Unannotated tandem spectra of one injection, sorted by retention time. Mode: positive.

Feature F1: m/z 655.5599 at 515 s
301.118 / 791
315.162 / 27
319.688 / 22
359.179 / 24
367.416 / 31
373.158 / 189
374.437 / 156
375.178 / 1000
376.184 / 25
377.162 / 260
393.121 / 35
399.165 / 53
483.355 / 28
512.933 / 32
517.469 / 27
523.403 / 23
524.517 / 36
539.415 / 33
543.288 / 28
557.379 / 36
570.425 / 42
573.445 / 457
595.333 / 36
596.441 / 46
597.436 / 185
598.598 / 25
599.305 / 251
611.573 / 47
614.287 / 35
619.172 / 39
620.455 / 26
637.460 / 262
638.351 / 72
639.645 / 92

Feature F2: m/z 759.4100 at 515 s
103.138 / 21
133.085 / 82
149.044 / 22
164.920 / 73
184.073 / 490
241.062 / 58
245.093 / 120
260.734 / 21
281.050 / 45
282.052 / 29
283.263 / 504
284.265 / 190
295.124 / 20
341.012 / 26
371.195 / 61
393.428 / 22
401.208 / 1000
452.711 / 25
639.454 / 52
677.398 / 39
701.355 / 411

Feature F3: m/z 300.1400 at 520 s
114.067 / 53
226.263 / 103
239.892 / 256
242.097 / 22
243.262 / 42
251.846 / 45
264.304 / 122
271.932 / 47
277.115 / 67
282.310 / 479
283.242 / 1000

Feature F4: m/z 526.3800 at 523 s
104.107 / 54
184.073 / 1000
185.077 / 382
186.077 / 277
274.190 / 33
508.367 / 34
526.377 / 184

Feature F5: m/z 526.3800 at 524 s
184.020 / 862
185.020 / 362
186.032 / 237
327.170 / 61
506.358 / 38
507.362 / 262
508.342 / 1000
509.346 / 163

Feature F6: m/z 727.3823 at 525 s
327.189 / 1000
328.160 / 298
329.154 / 53
333.250 / 61
447.206 / 43
448.366 / 43
546.432 / 140
551.331 / 88
569.442 / 63
573.480 / 58
579.981 / 74
586.972 / 71
589.469 / 44
591.417 / 99
607.328 / 77
616.666 / 62
624.253 / 108
629.415 / 287
639.110 / 276
641.487 / 122
642.428 / 222
645.224 / 632
650.453 / 100
651.451 / 194
653.247 / 83
664.309 / 71
666.368 / 59
667.411 / 520
668.591 / 205
669.374 / 790
671.881 / 52
691.452 / 518
695.481 / 125
701.023 / 91
709.325 / 617
710.386 / 643

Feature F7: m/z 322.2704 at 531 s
321.165 / 23
321.210 / 617
322.173 / 10
322.213 / 143
322.271 / 1000
322.353 / 5
322.386 / 5

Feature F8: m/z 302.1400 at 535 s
245.078 / 10
302.143 / 1000

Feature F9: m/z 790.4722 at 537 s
345.121 / 57
443.745 / 65
485.209 / 226
506.811 / 53
522.749 / 52
524.639 / 63
546.291 / 102
591.350 / 594
601.547 / 53
605.622 / 567
638.498 / 53
639.413 / 59
649.482 / 56
658.024 / 76
672.409 / 68
687.258 / 63
690.310 / 52
691.569 / 56
692.478 / 51
697.610 / 83
704.880 / 86
705.516 / 203
707.502 / 925
708.484 / 704
728.893 / 121
729.709 / 66
730.438 / 328
731.503 / 107
732.440 / 279
738.467 / 54
754.362 / 185
756.501 / 60
771.677 / 316
772.618 / 1000
773.663 / 864
781.227 / 77

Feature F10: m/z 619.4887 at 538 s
337.260 / 50
339.185 / 1000
340.121 / 31
341.136 / 31
601.473 / 33
619.485 / 755

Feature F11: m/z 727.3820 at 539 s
104.107 / 45
104.992 / 43
125.137 / 28
184.073 / 208
273.046 / 28
327.226 / 1000
328.230 / 219
329.235 / 44
353.790 / 32
428.415 / 25
475.009 / 35
542.348 / 29
543.358 / 59
544.364 / 112
580.166 / 34

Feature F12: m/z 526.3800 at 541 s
104.107 / 416
105.110 / 118
184.073 / 1000
185.076 / 338
186.077 / 216
343.310 / 20
507.363 / 43
508.365 / 110
526.376 / 220

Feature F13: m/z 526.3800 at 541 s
184.044 / 247
185.060 / 85
186.093 / 23
506.564 / 28
507.424 / 1000
508.387 / 473

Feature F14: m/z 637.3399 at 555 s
165.031 / 136
229.098 / 26
241.062 / 71
297.125 / 123
353.187 / 1000
393.086 / 25
525.152 / 33
525.220 / 235
581.282 / 933
637.341 / 975

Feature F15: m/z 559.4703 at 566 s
265.272 / 37
279.294 / 57
293.204 / 34
305.221 / 56
319.308 / 39
321.240 / 47
347.345 / 31
361.342 / 34
371.262 / 46
375.265 / 33
385.376 / 41
389.274 / 65
397.405 / 33
403.406 / 52
411.349 / 63
415.430 / 53
417.294 / 107
425.404 / 44
429.368 / 43
431.352 / 49
433.249 / 41
439.377 / 34
443.440 / 33
447.246 / 105
461.335 / 71
475.384 / 51
489.459 / 46
505.475 / 105
513.494 / 42
523.379 / 562
524.380 / 33
540.520 / 55
541.468 / 1000
542.395 / 145
550.501 / 40
559.467 / 744

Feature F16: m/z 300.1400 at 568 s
155.182 / 45
193.113 / 58
234.257 / 34
240.044 / 133
254.212 / 37
256.161 / 21
259.186 / 45
264.301 / 41
282.299 / 394
283.240 / 1000
291.965 / 63

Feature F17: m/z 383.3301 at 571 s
81.076 / 107
107.089 / 95
131.101 / 37
133.163 / 36
137.080 / 36
145.132 / 77
159.198 / 38
161.189 / 57
163.202 / 117
171.204 / 53
175.162 / 114
177.188 / 95
191.195 / 44
201.155 / 35
211.195 / 59
217.093 / 55
225.095 / 54
227.163 / 45
229.038 / 70
237.278 / 41
247.307 / 210
253.207 / 134
255.207 / 41
257.171 / 63
271.164 / 65
285.164 / 54
299.326 / 51
301.289 / 116
323.190 / 125
323.910 / 36
325.150 / 71
327.288 / 83
347.289 / 42
355.343 / 83
365.298 / 1000
366.241 / 161

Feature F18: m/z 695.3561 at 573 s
165.033 / 47
183.979 / 63
185.071 / 71
191.186 / 39
307.236 / 67
309.329 / 123
310.384 / 58
311.287 / 55
326.919 / 52
330.989 / 46
335.337 / 65
364.921 / 70
441.463 / 76
457.145 / 89
461.388 / 42
575.505 / 144
594.771 / 40
597.247 / 84
599.463 / 73
601.291 / 49
610.074 / 63
613.165 / 169
619.373 / 41
621.488 / 185
627.167 / 87
635.274 / 411
636.593 / 83
637.362 / 1000
651.580 / 68
659.334 / 68
665.120 / 53
676.635 / 191
677.475 / 290
678.483 / 244
680.978 / 76
687.047 / 148

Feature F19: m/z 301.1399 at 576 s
213.155 / 11
217.035 / 7
240.263 / 52
241.073 / 27
241.949 / 6
245.128 / 18
259.064 / 11
283.243 / 139
284.324 / 44
301.138 / 1000

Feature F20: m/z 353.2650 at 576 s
95.085 / 7
109.100 / 6
164.920 / 7
282.159 / 8
353.265 / 1000

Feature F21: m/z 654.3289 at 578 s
99.026 / 24
164.920 / 81
284.868 / 40
309.279 / 63
310.282 / 81
311.284 / 47
329.096 / 89
330.100 / 81
373.187 / 29
385.160 / 21
386.159 / 39
409.062 / 81
410.065 / 75
486.095 / 25
541.155 / 134
542.159 / 480
597.218 / 142
598.222 / 1000
637.303 / 168

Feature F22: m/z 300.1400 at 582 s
95.099 / 27
104.029 / 40
175.013 / 41
240.038 / 73
241.015 / 43
242.029 / 61
259.179 / 33
264.246 / 31
282.120 / 485
283.180 / 1000
290.811 / 63

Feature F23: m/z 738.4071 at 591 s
191.143 / 27
213.125 / 148
530.262 / 13
532.278 / 7
548.272 / 270
738.406 / 1000

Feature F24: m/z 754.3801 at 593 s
184.125 / 127
229.285 / 101
533.379 / 118
546.266 / 90
564.262 / 959
571.466 / 123
578.373 / 100
579.198 / 237
611.318 / 119
613.638 / 93
633.366 / 182
638.492 / 121
643.574 / 130
651.272 / 278
653.410 / 106
656.605 / 112
662.099 / 88
668.647 / 108
669.347 / 337
670.089 / 87
672.414 / 271
673.336 / 231
677.620 / 122
693.310 / 306
694.384 / 789
695.534 / 301
696.479 / 584
698.251 / 118
709.550 / 172
711.120 / 124
712.274 / 213
718.381 / 163
735.812 / 148
736.552 / 1000
737.594 / 295
738.337 / 94

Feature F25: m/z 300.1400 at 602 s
87.022 / 29
171.115 / 46
176.985 / 64
192.142 / 58
198.970 / 48
215.148 / 25
224.962 / 83
240.073 / 288
241.192 / 95
244.201 / 51
245.280 / 22
257.275 / 66
265.151 / 36
271.027 / 42
282.208 / 469
283.174 / 1000

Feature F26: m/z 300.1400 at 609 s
164.072 / 10
183.119 / 20
188.218 / 25
201.171 / 49
202.259 / 27
213.791 / 26
240.017 / 10
243.271 / 18
254.142 / 78
259.041 / 76
264.030 / 25
268.276 / 18
277.184 / 9
282.247 / 179
283.307 / 325
283.989 / 13
300.140 / 1000

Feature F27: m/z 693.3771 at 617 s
128.953 / 72
134.126 / 35
164.920 / 97
184.072 / 157
199.132 / 35
205.968 / 34
224.944 / 39
283.266 / 54
284.268 / 35
316.232 / 32
348.386 / 38
561.580 / 35
565.802 / 42
595.405 / 102
611.392 / 86
635.395 / 61
674.376 / 149
675.377 / 74
693.382 / 1000

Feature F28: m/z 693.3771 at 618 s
184.089 / 60
351.158 / 73
414.247 / 55
415.155 / 60
451.368 / 95
482.817 / 51
517.405 / 59
520.397 / 65
566.137 / 64
571.526 / 63
573.593 / 60
575.667 / 66
578.106 / 55
594.134 / 80
595.363 / 351
608.348 / 99
611.390 / 343
617.383 / 110
619.466 / 126
630.484 / 53
632.290 / 115
633.494 / 309
635.271 / 1000
637.348 / 71
647.528 / 61
648.747 / 68
650.412 / 91
654.646 / 64
657.879 / 74
661.540 / 55
665.808 / 55
667.446 / 55
674.665 / 416
675.626 / 722
676.561 / 278
685.098 / 100

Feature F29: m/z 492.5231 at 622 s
114.980 / 58
132.007 / 180
132.991 / 26
156.007 / 125
173.033 / 1000
175.028 / 33
434.471 / 152
492.524 / 41

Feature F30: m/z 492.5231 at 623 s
114.977 / 91
131.977 / 109
155.994 / 102
173.013 / 1000
433.481 / 58
434.483 / 379
474.469 / 34

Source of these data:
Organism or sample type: Homo sapiens
MS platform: LTQ Velos ETD
Preparation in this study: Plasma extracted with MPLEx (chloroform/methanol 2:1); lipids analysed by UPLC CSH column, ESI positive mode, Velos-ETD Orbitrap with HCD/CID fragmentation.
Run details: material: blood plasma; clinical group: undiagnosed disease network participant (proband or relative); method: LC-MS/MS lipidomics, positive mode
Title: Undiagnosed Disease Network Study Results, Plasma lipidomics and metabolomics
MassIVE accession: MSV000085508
